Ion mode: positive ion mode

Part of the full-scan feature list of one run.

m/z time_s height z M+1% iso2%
308.107 141 4.1e1 - - -
141.959 142 1.0e2 - - -
180.066 143 7.4e1 - - -
508.144 145 3.4e1 - - -
192.066 145 5.1e1 - - -
186.958 146 5.5e1 - - -
138.056 147 8.0e1 - - -
385.097 151 5.1e1 - - -
311.072 151 1.1e2 - - -
127.039 151 1.1e2 - - -
327.042 151 8.8e1 - - -
341.997 151 5.7e1 - - -
109.029 151 4.5e1 - - -
223.051 151 3.9e1 - - -
178.047 153 4.3e1 - - -
167.091 154 1.0e2 - - -
158.081 158 1.2e2 1 17 -
384.112 158 1.1e2 - - -
358.083 158 8.1e1 - - -
186.956 158 6.1e1 - - -
365.184 158 4.1e1 - - -
112.075 158 4.0e1 - - -
342.109 158 3.7e1 - - -
195.126 159 3.4e1 - - -
162.057 160 5.2e1 - - -
429.118 160 5.6e1 - - -
220.116 162 8.1e1 - - -
206.045 164 5.3e1 - - -
182.046 164 3.6e1 - - -
282.976 164 8.4e1 - - -
415.108 165 3.6e1 - - -
283.077 168 3.3e1 - - -
238.093 169 1.2e2 - - -
534.007 169 6.0e1 - - -
400.136 169 9.8e1 - - -
188.111 169 9.4e1 - - -
355.110 171 5.8e1 - - -
102.013 171 4.5e1 - - -
146.063 175 1.4e2 - - -
361.023 175 8.8e1 - - -
186.958 177 6.5e1 - - -
310.155 180 7.5e1 2 42 -
186.959 181 6.3e1 - - -
102.016 181 4.3e1 - - -
298.094 183 6.1e1 - - -
162.045 184 3.6e1 - - -
446.011 184 6.9e1 - - -
324.090 184 5.9e1 - - -
196.044 184 4.2e1 - - -
392.144 187 5.1e1 - - -
334.031 189 1.0e2 - - -
117.091 189 7.0e1 - - -
347.123 189 5.0e1 - - -
102.013 190 4.2e1 - - -
413.132 192 5.6e1 - - -
130.008 192 5.6e1 - - -
102.015 196 4.2e1 - - -
186.956 197 6.9e1 - - -
128.952 198 6.9e1 - - -
283.175 199 4.0e1 - - -
449.056 200 5.9e1 - - -
506.968 200 3.9e1 - - -
968.040 200 3.8e1 - - -
209.058 200 8.1e1 - - -
467.061 200 7.6e1 - - -
950.000 200 6.2e1 - - -
499.158 200 5.6e1 - - -
401.090 200 5.5e1 - - -
737.192 200 5.0e1 - - -
367.092 200 4.4e1 - - -
391.084 200 4.0e1 - - -
951.023 200 3.6e1 - - -
351.094 200 3.2e1 - - -
393.065 201 7.7e1 - - -
503.981 201 7.2e1 - - -
504.977 201 7.0e1 - - -
148.082 201 6.8e1 - - -
368.095 201 5.2e1 - - -
189.049 201 5.0e1 - - -
487.008 201 4.6e1 - - -
259.121 201 4.3e1 - - -
184.114 201 4.3e1 - - -
494.104 201 4.1e1 - - -
239.053 201 4.5e1 - - -
225.074 205 1.1e2 - - -
440.032 205 8.3e1 - - -
404.148 205 6.3e1 - - -
369.112 208 7.2e1 1 18 -
457.100 211 4.4e1 - - -
154.989 213 3.9e1 - - -
130.009 215 5.5e1 - - -
369.111 221 8.1e1 - - -
102.013 221 5.7e1 - - -
141.959 222 8.4e1 - - -
186.959 223 6.0e1 - - -
207.065 223 4.6e1 - - -
440.138 224 7.5e1 - - -
422.125 224 6.4e1 - - -
182.064 224 6.4e1 - - -
385.045 224 3.3e1 - - -
